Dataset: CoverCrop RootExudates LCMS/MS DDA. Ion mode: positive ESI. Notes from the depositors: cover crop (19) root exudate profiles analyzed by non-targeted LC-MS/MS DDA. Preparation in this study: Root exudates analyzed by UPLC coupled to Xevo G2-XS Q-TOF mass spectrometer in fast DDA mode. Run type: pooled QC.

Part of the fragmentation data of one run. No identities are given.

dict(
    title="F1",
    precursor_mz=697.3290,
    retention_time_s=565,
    peaks=[(110.0330,0.076),(210.0869,1.000),(210.1205,0.043),(211.0879,0.042),(309.1291,0.095),(310.1270,0.040),(310.1456,0.048),(351.1364,0.045),(409.1841,0.315),(411.1866,0.053),(411.2063,0.189),(412.2049,0.049),(424.2335,0.049),(597.2925,0.081),(651.2720,0.047)]
)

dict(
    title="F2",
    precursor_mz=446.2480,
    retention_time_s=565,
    peaks=[(107.0836,0.050),(175.1494,0.053),(179.1062,0.058),(203.1418,0.199),(213.1264,0.079),(213.1373,0.052),(221.1175,0.056),(221.1305,0.058),(231.1369,1.000),(232.1371,0.138),(245.1525,0.041),(259.1365,0.101),(259.1578,0.042),(263.1614,0.209),(263.1748,0.126),(277.1802,0.709),(278.1868,0.093),(291.1580,0.485),(292.1657,0.053),(305.1747,0.344),(306.1851,0.093),(309.2067,0.299),(310.2011,0.045),(319.1855,0.070),(337.2037,0.074),(405.2422,0.046)]
)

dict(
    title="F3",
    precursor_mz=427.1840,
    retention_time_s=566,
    peaks=[(81.0774,0.822),(105.0336,0.597),(119.0882,0.451),(123.0445,0.726),(123.1232,0.468),(135.1167,0.639),(135.1232,0.570),(138.1305,0.532),(145.0942,0.451),(145.1041,0.516),(145.1416,0.726),(147.0859,0.548),(157.1268,0.613),(163.1296,0.661),(188.1524,0.661),(192.1824,0.580),(199.1554,0.548),(217.1142,0.709),(239.1086,0.693),(265.1894,0.451),(300.1954,0.451),(311.2003,0.661),(344.2682,0.500),(345.1377,0.451),(386.1879,0.468),(387.1562,0.951),(401.2826,0.451),(409.2646,1.000)]
)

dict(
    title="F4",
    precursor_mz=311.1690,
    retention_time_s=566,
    peaks=[(79.0602,0.481),(87.0332,0.509),(95.0883,0.424),(97.1007,0.368),(109.1040,0.778),(119.0392,0.651),(123.1253,0.396),(135.1153,0.410),(139.0437,0.410),(165.0722,0.424),(170.9993,0.651),(176.0916,0.453),(187.1074,0.750),(189.0024,0.382),(196.1250,0.382),(209.0763,0.368),(210.1383,0.439),(210.1516,0.566),(212.1437,0.382),(226.1619,0.396),(227.0808,0.637),(229.1268,0.410),(234.1535,0.396),(266.2059,0.396),(271.2001,0.920),(271.2132,1.000),(294.1855,0.354),(296.1458,0.424)]
)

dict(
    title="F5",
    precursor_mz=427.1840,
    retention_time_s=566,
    peaks=[(87.0504,0.343),(105.0356,0.628),(123.0424,0.571),(133.0909,0.971),(139.9166,0.343),(142.9275,0.428),(159.1190,0.371),(161.1352,0.600),(165.0694,0.414),(177.9761,0.414),(184.1353,0.386),(208.1414,0.400),(210.1039,0.643),(211.1806,0.543),(213.1457,0.586),(227.1036,0.371),(245.0437,0.428),(261.1304,0.443),(266.0751,0.557),(270.2339,0.428),(273.1363,1.000),(289.2242,0.443),(329.1758,0.371),(331.1914,0.400),(335.1286,0.514),(339.0247,0.443),(386.2350,0.428),(410.2628,0.586)]
)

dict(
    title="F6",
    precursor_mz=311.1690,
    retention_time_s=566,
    peaks=[(95.0849,1.000),(105.0663,0.306),(107.0882,0.746),(109.1127,0.282),(119.0872,0.459),(135.1167,0.377),(138.0517,0.282),(141.0017,0.271),(141.0673,0.294),(151.1500,0.294),(159.1150,0.294),(165.0916,0.482),(172.1172,0.329),(173.1359,0.282),(179.1395,0.282),(184.1746,0.282),(185.1115,0.282),(188.1200,0.871),(212.1512,0.329),(213.1004,0.341),(239.1642,0.341),(240.1357,0.294),(264.8920,0.294),(269.8086,0.423),(270.1790,0.318),(271.2129,0.990),(278.1127,0.341),(292.3152,0.365)]
)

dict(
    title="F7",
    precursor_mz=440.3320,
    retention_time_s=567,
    peaks=[(71.0872,0.051),(89.0580,0.477),(89.0630,0.423),(133.0865,0.803),(141.1657,0.077),(151.0949,0.053),(177.1172,0.123),(239.1498,0.054),(283.1841,0.102),(303.1647,0.044),(357.1465,0.240),(357.1663,0.078),(358.1496,1.000),(359.1129,0.061),(359.1472,0.474),(411.2116,0.048),(440.3285,0.053)]
)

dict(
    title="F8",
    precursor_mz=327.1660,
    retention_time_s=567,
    peaks=[(95.0872,0.100),(109.0572,0.116),(119.0933,0.100),(134.0681,0.090),(135.0801,0.288),(148.0881,0.103),(151.0748,0.850),(151.0824,0.656),(152.0672,0.148),(172.0921,0.098),(187.1102,0.122),(197.0967,0.110),(225.1246,0.137),(229.1352,0.100),(241.0872,0.573),(242.1003,0.164),(243.1024,0.408),(243.1174,0.106),(253.1183,0.124),(254.1015,0.111),(254.1270,0.116),(259.1346,0.100),(269.1108,0.215),(269.1245,1.000),(271.1317,0.919),(272.1485,0.225),(309.2320,0.119),(310.3520,0.143)]
)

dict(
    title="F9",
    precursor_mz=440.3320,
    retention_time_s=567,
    peaks=[(85.1064,0.123),(89.0597,1.000),(100.1132,0.043),(111.0445,0.040),(133.0835,0.775),(133.0914,0.378),(134.0932,0.043),(177.1132,0.345),(195.1232,0.053),(210.1538,0.175),(239.1459,0.090),(274.2325,0.056),(283.1768,0.202),(357.1388,0.061),(357.1514,0.132),(357.1715,0.050),(358.1532,0.735),(359.1445,0.223),(359.1598,0.147),(395.1878,0.040),(399.1523,0.049)]
)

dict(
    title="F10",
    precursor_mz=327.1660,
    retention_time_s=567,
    peaks=[(105.0709,0.083),(117.0771,0.102),(119.0910,0.093),(123.0469,0.112),(131.0613,0.082),(133.0642,0.094),(133.1017,0.057),(135.0827,0.219),(151.0772,1.000),(152.0748,0.082),(163.0740,0.078),(201.0580,0.057),(205.0105,0.061),(225.1334,0.079),(239.1461,0.057),(241.0878,0.324),(242.0940,0.201),(243.1015,0.198),(243.1173,0.085),(243.1368,0.133),(252.1600,0.078),(253.1223,0.231),(269.1115,0.284),(269.1217,0.233),(270.1345,0.061),(271.1328,0.484),(271.1475,0.075),(272.1434,0.061)]
)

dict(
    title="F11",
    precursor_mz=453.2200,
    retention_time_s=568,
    peaks=[(123.0405,0.055),(138.0655,1.000),(237.1117,0.394),(238.1158,0.075),(239.1254,0.340),(371.1626,0.048)]
)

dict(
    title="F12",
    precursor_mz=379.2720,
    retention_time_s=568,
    peaks=[(79.0606,0.434),(85.1029,1.000),(89.0522,0.377),(89.0576,0.380),(94.0691,0.434),(105.0311,0.377),(109.0990,0.377),(110.0396,0.377),(121.1027,0.415),(126.1274,0.396),(133.0824,0.755),(140.0122,0.434),(141.0624,0.434),(181.1068,0.415),(195.1081,0.547),(258.1901,0.415),(278.2092,0.623),(280.1942,0.642),(297.3016,0.566),(298.1814,0.396),(336.1515,0.642),(338.2206,0.962),(339.1890,0.490),(339.2368,0.868),(346.2766,0.623),(362.1446,0.547),(362.2087,0.679),(372.2034,0.453)]
)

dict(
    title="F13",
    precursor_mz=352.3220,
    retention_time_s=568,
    peaks=[(55.0566,0.049),(81.0730,0.184),(97.0722,0.070),(107.0836,0.138),(119.0514,0.061),(123.0827,0.126),(129.0900,0.051),(137.0989,0.100),(155.1087,0.077),(157.0908,0.061),(165.1174,0.056),(205.1365,0.093),(223.1003,0.098),(223.9794,0.056),(236.1464,0.047),(237.1838,0.150),(247.1708,0.110),(252.2841,0.100),(270.2691,0.210),(270.2821,1.000),(271.2765,0.149),(281.1127,0.058),(303.8346,0.049),(311.1207,0.100),(311.2077,0.175),(314.0359,0.096),(314.6653,0.047),(352.3238,0.049)]
)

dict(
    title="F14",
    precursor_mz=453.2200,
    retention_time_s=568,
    peaks=[(138.0658,1.000),(139.0707,0.055),(237.1114,0.287),(238.1173,0.142),(239.1263,0.410),(351.1352,0.054),(353.1957,0.052),(371.1755,0.047)]
)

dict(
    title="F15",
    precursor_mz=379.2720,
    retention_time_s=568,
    peaks=[(83.0571,0.421),(83.0860,1.000),(85.0982,0.368),(107.0898,0.368),(115.0735,0.456),(124.1289,0.438),(142.0182,0.368),(148.0295,0.421),(148.1265,0.421),(160.0573,0.509),(165.0923,0.386),(191.0533,0.649),(191.1010,0.368),(193.0764,0.368),(195.0627,0.526),(197.0924,0.368),(201.1635,0.702),(204.0993,0.421),(228.1734,0.438),(234.0888,0.456),(238.0582,0.368),(251.2234,0.421),(257.1426,0.368),(257.1967,0.438),(261.1696,0.386),(263.9428,0.421),(281.1509,0.526),(339.1364,0.614)]
)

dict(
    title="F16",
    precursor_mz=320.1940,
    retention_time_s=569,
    peaks=[(93.0700,0.808),(109.0999,0.295),(123.1154,0.282),(131.0911,1.000),(135.0697,0.398),(163.1389,0.359),(168.0830,0.269),(172.1238,0.295),(196.1113,0.269),(196.1722,0.282),(199.1334,0.308),(201.0442,0.423),(207.0932,0.295),(209.0834,0.526),(214.0729,0.359),(219.1752,0.564),(221.1262,0.526),(221.1362,0.320),(228.1089,0.679),(232.1497,0.602),(236.1083,0.654),(238.1704,0.359),(264.1629,0.346),(275.2555,0.359),(279.0854,0.282),(302.1635,0.436),(302.2171,0.308),(303.2029,0.320)]
)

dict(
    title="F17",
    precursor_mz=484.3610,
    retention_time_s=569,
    peaks=[(71.0846,0.052),(89.0610,0.639),(133.0874,1.000),(177.1111,0.134),(177.1212,0.043),(221.1371,0.055),(283.1820,0.064),(327.1995,0.078),(403.9114,0.059)]
)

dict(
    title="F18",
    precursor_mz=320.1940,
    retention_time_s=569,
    peaks=[(81.0684,0.388),(109.1006,0.551),(111.0711,0.449),(111.0809,0.408),(121.1015,0.490),(133.0965,0.408),(147.1143,0.490),(159.0048,0.612),(164.8822,0.673),(168.0305,1.000),(194.1008,0.490),(208.1023,0.408),(209.1195,0.510),(209.2006,0.531),(229.1000,0.490),(231.1221,0.490),(233.0696,0.429),(238.1114,0.487),(238.1203,0.490),(243.2057,0.490),(246.0594,0.408),(251.0927,0.531),(260.1423,0.429),(261.0841,0.592),(279.0865,0.449),(279.0994,0.633),(302.2153,0.469),(305.2027,0.408)]
)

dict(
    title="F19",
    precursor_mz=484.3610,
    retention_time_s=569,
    peaks=[(85.1023,0.045),(89.0610,0.604),(133.0865,1.000),(141.1681,0.084),(177.1113,0.210),(283.1812,0.047),(327.2036,0.134)]
)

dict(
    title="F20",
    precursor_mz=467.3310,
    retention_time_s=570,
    peaks=[(71.0880,0.117),(87.0440,0.095),(89.0581,1.000),(89.0646,0.308),(117.0827,0.259),(117.0940,0.108),(119.0480,0.104),(133.0864,0.815),(140.1163,0.117),(148.0889,0.108),(160.1246,0.142),(177.1119,0.388),(179.1306,0.095),(203.1116,0.151),(219.1716,0.108),(269.3030,0.108),(280.1483,0.198),(296.1514,0.130),(305.2141,0.108),(323.1711,0.099),(356.2840,0.104),(386.1925,0.160),(407.2611,0.099),(407.3203,0.142),(426.2409,0.117),(426.7087,0.108),(427.2091,0.254),(450.4068,0.104)]
)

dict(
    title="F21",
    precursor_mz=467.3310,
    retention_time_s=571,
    peaks=[(87.0457,0.153),(89.0583,0.980),(89.0629,1.000),(97.1023,0.127),(133.0845,0.981),(138.0903,0.112),(172.1397,0.178),(173.1284,0.117),(201.1154,0.122),(219.1589,0.198),(236.0609,0.147),(270.2171,0.117),(284.1462,0.224),(297.1661,0.214),(299.1517,0.168),(309.1581,0.163),(339.1957,0.208),(342.2391,0.122),(351.1447,0.117),(362.1419,0.127),(367.1630,0.183),(383.1124,0.122),(388.3899,0.122),(391.2755,0.183),(426.2126,0.117),(439.3423,0.376),(450.3789,0.147),(467.3295,0.224)]
)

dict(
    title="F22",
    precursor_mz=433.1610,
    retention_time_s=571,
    peaks=[(83.0837,0.324),(97.1076,0.394),(105.0703,0.338),(119.0455,0.535),(123.0445,0.324),(135.0863,0.521),(137.1030,0.324),(146.9141,0.352),(179.0963,0.436),(185.0048,0.380),(245.1609,0.465),(249.0684,0.380),(257.1586,0.352),(291.1966,0.507),(293.2227,0.746),(299.1705,0.436),(317.1391,0.422),(317.1696,0.352),(332.2964,0.324),(333.1126,0.605),(347.3574,0.493),(351.1319,1.000),(352.1273,0.588),(352.2413,0.451),(355.1776,0.352),(373.1220,0.324),(388.3067,0.479),(416.1844,0.324)]
)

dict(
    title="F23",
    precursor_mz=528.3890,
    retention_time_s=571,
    peaks=[(85.1022,0.058),(89.0611,0.537),(133.0867,1.000),(141.1647,0.110),(177.1110,0.183),(177.1204,0.063),(221.1386,0.045),(239.1520,0.041),(371.2344,0.055)]
)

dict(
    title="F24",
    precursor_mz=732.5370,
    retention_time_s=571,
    peaks=[(59.0503,0.047),(115.0765,0.271),(117.0904,1.000),(117.0982,0.380),(118.0964,0.055),(175.1309,0.593),(176.1447,0.044),(233.1755,0.435),(263.1306,0.050),(291.2028,0.043),(291.2230,0.178),(407.2868,0.041),(460.2363,0.109),(568.9316,0.045),(601.3452,0.083),(641.1422,0.074),(657.3522,0.049),(661.8353,0.051),(691.3036,0.295),(692.2928,0.058),(692.3127,0.061),(715.5103,0.121),(732.5365,0.112)]
)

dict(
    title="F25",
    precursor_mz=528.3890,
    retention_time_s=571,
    peaks=[(89.0607,0.596),(133.0863,1.000),(177.1119,0.241),(221.1416,0.070),(371.2274,0.172),(371.2401,0.052)]
)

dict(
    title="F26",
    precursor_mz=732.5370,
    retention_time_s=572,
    peaks=[(59.0501,0.065),(101.0959,0.042),(117.0916,1.000),(118.0935,0.050),(173.1213,0.054),(175.1331,0.727),(176.1334,0.075),(233.1658,0.115),(233.1781,0.188),(233.1871,0.110),(291.2094,0.105),(309.2318,0.054),(327.2854,0.040),(349.2629,0.049),(425.3059,0.060),(656.3716,0.055),(691.2894,0.114),(691.3187,0.204),(692.2980,0.080),(692.3323,0.059),(715.5329,0.054),(732.5376,0.107)]
)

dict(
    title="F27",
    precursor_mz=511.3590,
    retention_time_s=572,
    peaks=[(67.0566,0.111),(89.0601,1.000),(109.0987,0.075),(117.0890,0.095),(117.1001,0.093),(131.0692,0.098),(133.0847,0.567),(133.0944,0.265),(159.1196,0.111),(167.1041,0.105),(175.0955,0.095),(177.1152,0.404),(207.1082,0.080),(220.1968,0.080),(221.1460,0.100),(253.1482,0.126),(304.2079,0.077),(334.2043,0.077),(370.1862,0.103),(390.1814,0.093),(429.1268,0.113),(430.3404,0.083),(432.8762,0.077),(441.3531,0.146),(448.3201,0.077),(471.0334,0.100),(471.3126,0.116),(494.5063,0.082)]
)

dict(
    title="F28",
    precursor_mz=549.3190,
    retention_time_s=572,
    peaks=[(114.0883,0.288),(155.0840,0.471),(161.1447,0.644),(220.1801,0.356),(225.1444,0.606),(257.1331,0.279),(349.9493,0.260),(360.1553,0.356),(367.3451,0.250),(385.2049,1.000),(431.3655,0.288),(437.1933,0.269),(459.1901,0.288),(465.2033,0.260),(465.2557,0.442),(467.2243,0.317),(490.2450,0.279),(490.2899,0.346),(508.1587,0.356),(530.3079,0.279),(532.4719,0.375),(535.3942,0.288),(541.2718,0.279)]
)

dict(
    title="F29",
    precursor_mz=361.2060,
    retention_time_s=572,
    peaks=[(95.0872,0.429),(97.0680,0.511),(105.0716,0.633),(112.9936,0.408),(120.0864,0.429),(123.0797,0.408),(127.0576,0.714),(131.0857,0.857),(135.0849,0.898),(159.0417,0.408),(171.1054,0.551),(180.0895,0.429),(185.1221,0.449),(191.1264,0.469),(203.1069,0.408),(234.1089,0.408),(236.1217,0.531),(241.2705,0.490),(244.1728,0.429),(251.0576,0.490),(279.1600,0.551),(280.1185,0.490),(320.2124,0.469),(320.2450,0.959),(320.2670,0.714),(321.1770,0.429),(321.2430,0.469),(343.2496,1.000)]
)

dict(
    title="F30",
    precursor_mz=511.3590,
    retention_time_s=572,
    peaks=[(71.0877,0.162),(89.0601,0.781),(89.0659,0.497),(133.0879,1.000),(151.0807,0.197),(162.0893,0.103),(182.1451,0.111),(195.1179,0.120),(211.0610,0.103),(222.1503,0.154),(292.0403,0.103),(302.1692,0.214),(303.7454,0.107),(305.1610,0.124),(338.1833,0.184),(339.2206,0.184),(393.2149,0.120),(400.0535,0.158),(409.0141,0.111),(411.1729,0.124),(425.3461,0.120),(452.2810,0.128),(453.2368,0.192),(456.2193,0.235),(458.2243,0.226),(467.1692,0.132),(471.1763,0.115),(476.3102,0.158)]
)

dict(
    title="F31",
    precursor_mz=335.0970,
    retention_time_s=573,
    peaks=[(68.0512,0.204),(77.0417,0.252),(81.0693,0.233),(91.0552,0.650),(108.0910,0.262),(151.0920,0.233),(163.1466,0.291),(169.1310,0.281),(184.0667,0.243),(189.1184,0.243),(210.1243,0.214),(212.1023,0.369),(225.1538,0.233),(225.1665,0.204),(243.1748,0.252),(250.1446,0.252),(250.1626,0.543),(261.1451,0.214),(263.0530,0.214),(263.1472,0.330),(264.1305,0.252),(277.1808,0.204),(279.0652,0.485),(294.2005,0.243),(295.2104,1.000),(318.0935,0.214),(319.2376,0.252),(320.2514,0.359)]
)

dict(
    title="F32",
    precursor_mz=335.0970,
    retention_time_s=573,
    peaks=[(91.0495,0.310),(91.0579,0.902),(95.0798,0.238),(137.1082,0.429),(151.1526,0.310),(152.0592,0.238),(156.1027,0.250),(157.0990,0.238),(187.0486,0.357),(205.0946,0.238),(207.1133,0.429),(207.1625,0.298),(221.0882,0.393),(223.1224,0.250),(235.9579,0.381),(238.1210,0.298),(241.1524,0.286),(249.1443,0.298),(250.1091,0.619),(261.1829,0.274),(261.2152,0.286),(292.2032,0.250),(294.0247,0.322),(295.1121,0.393),(295.1572,0.262),(295.1973,1.000),(299.1607,0.357),(307.2203,0.322)]
)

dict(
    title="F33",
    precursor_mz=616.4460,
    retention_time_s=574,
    peaks=[(89.0604,0.470),(117.0930,0.045),(131.0711,0.058),(133.0869,1.000),(134.0925,0.053),(141.1679,0.044),(177.1126,0.383),(221.1360,0.071),(221.1452,0.084),(273.2485,0.053),(415.2621,0.046),(459.2825,0.161),(599.4374,0.116),(600.4356,0.096),(616.4503,0.065)]
)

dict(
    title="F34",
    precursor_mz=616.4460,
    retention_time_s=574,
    peaks=[(85.1019,0.057),(87.0482,0.063),(89.0611,0.616),(117.0917,0.076),(133.0856,1.000),(134.0916,0.049),(141.1621,0.078),(177.1144,0.408),(221.1416,0.126),(273.2443,0.095),(415.2570,0.062),(459.2831,0.159),(599.4382,0.087)]
)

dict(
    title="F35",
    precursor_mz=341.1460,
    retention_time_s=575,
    peaks=[(115.0578,0.093),(117.0737,0.091),(131.0929,0.118),(143.0850,0.275),(155.0827,0.084),(155.0912,0.118),(156.0943,0.151),(169.1129,0.137),(171.0804,0.117),(178.0793,0.128),(179.0867,0.283),(183.0873,0.127),(193.1016,0.340),(193.1135,0.178),(195.1206,0.112),(207.1174,1.000),(208.1290,0.088),(221.1400,0.100),(225.1663,0.139),(235.1492,0.630),(236.1584,0.206),(245.1326,0.117),(248.1169,0.101),(249.1341,0.225),(253.1568,0.224),(254.1614,0.120),(263.1460,0.449),(273.1345,0.094)]
)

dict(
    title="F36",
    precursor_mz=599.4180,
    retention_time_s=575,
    peaks=[(85.0992,0.062),(85.1040,0.047),(89.0620,0.632),(131.0765,0.042),(133.0848,1.000),(139.1469,0.040),(141.1624,0.048),(141.1725,0.065),(177.1117,0.221),(179.1295,0.048),(209.0745,0.045),(258.1465,0.042),(295.1266,0.048),(312.8878,0.044),(323.2344,0.047),(339.2029,0.042),(348.1539,0.073),(355.1084,0.042),(390.1846,0.070),(399.3177,0.065),(411.0573,0.056),(413.1989,0.053),(429.2624,0.125),(507.2253,0.056),(515.2569,0.058),(518.7685,0.045),(580.9172,0.040)]
)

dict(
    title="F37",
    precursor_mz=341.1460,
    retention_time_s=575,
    peaks=[(103.0533,0.149),(109.0648,0.171),(117.0709,0.184),(129.0737,0.130),(143.0870,0.200),(155.0859,0.111),(157.1011,0.155),(169.0656,0.148),(171.0784,0.261),(179.0863,0.464),(183.1148,0.127),(193.1010,0.594),(207.1170,1.000),(208.1178,0.140),(211.1161,0.186),(220.1230,0.157),(221.0945,0.122),(221.1036,0.108),(221.1312,0.140),(235.1497,0.958),(236.1566,0.123),(245.1356,0.138),(249.1256,0.143),(249.1362,0.127),(253.1600,0.544),(254.1636,0.130),(263.1446,0.423),(281.1558,0.326)]
)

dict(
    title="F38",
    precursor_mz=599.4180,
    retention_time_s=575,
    peaks=[(73.0647,0.109),(86.1041,0.072),(89.0605,0.608),(116.0758,0.084),(131.0737,0.098),(133.0889,1.000),(141.1657,0.081),(142.1699,0.081),(175.0895,0.109),(177.1085,0.104),(177.1190,0.425),(190.0900,0.086),(221.1487,0.075),(252.1247,0.095),(252.1814,0.072),(256.8037,0.084),(287.2361,0.121),(345.2117,0.086),(351.2214,0.089),(389.1555,0.078),(461.3011,0.086),(464.1653,0.098),(488.2393,0.190),(493.4199,0.084),(526.0527,0.138),(554.3249,0.101),(554.3480,0.095),(577.3143,0.205)]
)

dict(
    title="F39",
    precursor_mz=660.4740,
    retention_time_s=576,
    peaks=[(85.1012,0.068),(89.0597,0.521),(89.0657,0.105),(133.0864,1.000),(134.0929,0.057),(141.1645,0.197),(177.1120,0.450),(177.1222,0.102),(219.1216,0.043),(221.1374,0.142),(265.1645,0.106),(273.2403,0.053),(274.2515,0.049),(503.3068,0.227),(643.4633,0.216),(644.4603,0.065)]
)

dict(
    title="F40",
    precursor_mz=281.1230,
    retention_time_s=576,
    peaks=[(83.0855,0.199),(91.0540,0.316),(93.0697,0.204),(93.0745,0.265),(105.0696,0.293),(117.0704,0.314),(119.0863,0.314),(128.0701,0.256),(129.0690,0.364),(129.0769,0.349),(131.0874,0.218),(134.0999,0.279),(143.0863,0.331),(167.0836,0.196),(179.0881,0.505),(181.1023,0.201),(192.0925,0.498),(192.1004,0.217),(193.1034,1.000),(197.1014,0.312),(200.1136,0.237),(206.1070,0.345),(206.1203,0.240),(207.1144,0.542),(207.1245,0.444),(220.1231,0.461),(235.1479,0.370),(248.1215,0.197)]
)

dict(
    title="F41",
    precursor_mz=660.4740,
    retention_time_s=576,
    peaks=[(85.1017,0.055),(89.0607,0.459),(133.0863,1.000),(134.0923,0.047),(141.1613,0.055),(177.1133,0.493),(221.1394,0.128),(273.2408,0.051),(415.2577,0.060),(503.2973,0.053),(503.3154,0.150),(504.3152,0.070),(643.4616,0.215),(644.4717,0.147)]
)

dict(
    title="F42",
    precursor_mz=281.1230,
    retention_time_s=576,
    peaks=[(91.0551,0.501),(103.0639,0.122),(105.0696,0.243),(115.0570,0.203),(121.1057,0.139),(128.0688,0.175),(129.0720,0.285),(143.0904,0.234),(155.0836,0.353),(166.0744,0.149),(169.0975,0.246),(169.1081,0.166),(171.0782,0.175),(172.0859,0.172),(178.0782,0.335),(179.0883,0.239),(180.0882,0.166),(183.1136,0.200),(192.0918,0.137),(193.1006,0.578),(194.1111,0.224),(207.1167,1.000),(207.1306,0.372),(220.1273,0.310),(220.1375,0.131),(223.1229,0.133),(224.1482,0.159),(236.1587,0.198)]
)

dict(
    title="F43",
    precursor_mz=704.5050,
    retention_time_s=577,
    peaks=[(85.1019,0.050),(89.0624,0.300),(131.0694,0.090),(133.0870,1.000),(134.0920,0.055),(141.1644,0.162),(175.0957,0.070),(177.1115,0.384),(221.1343,0.140),(221.1450,0.053),(265.1613,0.057),(273.2444,0.119),(309.1843,0.041),(309.1948,0.059),(353.2258,0.046),(427.1959,0.045),(427.2162,0.119),(503.3097,0.051),(547.3347,0.267),(687.4913,0.339),(688.4927,0.110)]
)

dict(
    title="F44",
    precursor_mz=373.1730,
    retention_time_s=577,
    peaks=[(105.0711,0.109),(109.0644,0.102),(129.0701,0.131),(183.0853,0.144),(193.0990,0.265),(193.1086,0.174),(207.1179,0.467),(221.0966,0.215),(222.1377,0.116),(225.1583,0.099),(231.1154,0.118),(234.1106,0.132),(235.1484,0.390),(236.1494,0.155),(245.1386,0.193),(249.1275,1.000),(250.1345,0.113),(253.1577,0.506),(259.1130,0.229),(263.1470,0.435),(264.1498,0.098),(267.1399,0.145),(277.1202,0.319),(277.1328,0.154),(278.1279,0.151),(281.1491,0.151),(281.1605,0.212),(313.1915,0.105)]
)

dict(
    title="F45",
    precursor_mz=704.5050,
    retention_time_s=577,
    peaks=[(89.0598,0.397),(89.0679,0.073),(131.0693,0.041),(133.0860,1.000),(141.1665,0.208),(161.1207,0.041),(177.1122,0.614),(178.1180,0.076),(221.1405,0.214),(265.1640,0.068),(273.2442,0.167),(309.1935,0.043),(427.2112,0.083),(427.2293,0.056),(547.3306,0.129),(687.4952,0.251),(688.4901,0.119)]
)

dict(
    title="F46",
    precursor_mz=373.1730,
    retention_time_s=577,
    peaks=[(143.0820,0.127),(143.0904,0.179),(173.0956,0.140),(179.0839,0.198),(183.0839,0.141),(193.1072,0.241),(197.0999,0.143),(207.1144,0.241),(209.0974,0.162),(221.0946,0.211),(221.1064,0.258),(221.1332,0.369),(225.1625,0.238),(234.1062,0.150),(235.1449,0.319),(235.1542,0.677),(239.1434,0.172),(249.1295,1.000),(253.1604,0.836),(259.1112,0.263),(259.1236,0.126),(263.1415,0.207),(264.1458,0.161),(267.1413,0.159),(277.1168,0.394),(277.1278,0.214),(278.1287,0.174),(281.1536,0.654)]
)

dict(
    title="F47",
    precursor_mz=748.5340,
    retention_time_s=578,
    peaks=[(71.0876,0.048),(85.1034,0.053),(89.0584,0.230),(89.0646,0.137),(117.0918,0.121),(131.0710,0.050),(133.0874,0.798),(134.0888,0.063),(141.1634,0.107),(175.0977,0.035),(177.1132,0.374),(219.1262,0.054),(221.1408,0.167),(229.2162,0.034),(265.1652,0.072),(273.2436,0.112),(309.1864,0.052),(309.1985,0.039),(459.2896,0.035),(591.3572,0.115),(704.3792,0.043),(731.5159,0.394),(732.5288,0.237),(748.5424,1.000)]
)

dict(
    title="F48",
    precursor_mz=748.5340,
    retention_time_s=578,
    peaks=[(85.1002,0.030),(87.0449,0.029),(89.0600,0.327),(131.0698,0.040),(133.0869,0.647),(134.0912,0.043),(141.1652,0.091),(177.1082,0.176),(177.1171,0.268),(219.1326,0.055),(221.1359,0.086),(221.1489,0.058),(265.1678,0.072),(265.1790,0.031),(273.2428,0.104),(309.1906,0.066),(310.1948,0.028),(353.1659,0.032),(353.2284,0.039),(415.2289,0.028),(591.3548,0.125),(591.3902,0.037),(644.4791,0.028),(731.5117,0.333),(731.5480,0.085),(732.5235,0.134),(737.5849,0.040),(748.5444,1.000)]
)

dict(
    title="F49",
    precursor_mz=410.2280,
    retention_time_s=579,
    peaks=[(90.0745,0.321),(94.0595,0.438),(107.0876,0.142),(109.1019,0.247),(111.0804,0.224),(117.0690,0.292),(117.0758,0.248),(133.0857,0.211),(135.1216,0.188),(192.0991,0.151),(193.1135,0.188),(194.1089,1.000),(194.1187,0.563),(226.2280,0.243),(228.1488,0.229),(248.1526,0.147),(255.1371,0.417),(256.8817,0.229),(259.1676,0.197),(260.0633,0.142),(293.1545,0.188),(293.1753,0.371),(319.2046,0.156),(365.1754,0.137),(369.1541,0.211),(370.2447,0.211),(375.2100,0.142),(410.2230,0.187)]
)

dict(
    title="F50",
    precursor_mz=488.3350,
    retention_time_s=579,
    peaks=[(89.0605,0.804),(89.0685,0.212),(119.0907,0.049),(121.0660,0.806),(133.0855,0.909),(147.0796,0.221),(163.0826,0.058),(165.0910,0.901),(166.0916,0.077),(177.1136,0.315),(209.1192,0.513),(221.1402,0.076),(233.1910,0.484),(234.1911,0.090),(235.1302,0.059),(271.1625,0.081),(272.0594,0.262),(277.2168,1.000),(278.2259,0.167),(315.1774,0.061),(321.2498,0.064),(359.2044,0.375),(359.2182,0.300),(360.2189,0.094),(365.1454,0.377),(366.1476,0.131),(371.1005,0.048),(471.3445,0.101)]
)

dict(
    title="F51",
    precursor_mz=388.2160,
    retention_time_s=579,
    peaks=[(107.0728,0.404),(110.0626,0.461),(124.0828,0.538),(133.0886,0.634),(141.0624,0.404),(160.9978,0.673),(172.0970,0.423),(173.0092,0.423),(183.1212,0.461),(190.0777,0.500),(203.1107,0.769),(216.9937,0.404),(217.0037,0.769),(217.0536,0.423),(217.9980,0.500),(218.2755,0.404),(225.1320,0.481),(239.0808,0.750),(249.1198,1.000),(261.0494,0.500),(261.1177,0.423),(273.1822,0.481),(288.1758,0.615),(297.2111,0.519),(298.2688,0.461),(326.9541,0.538),(328.0862,0.731),(341.1789,0.596)]
)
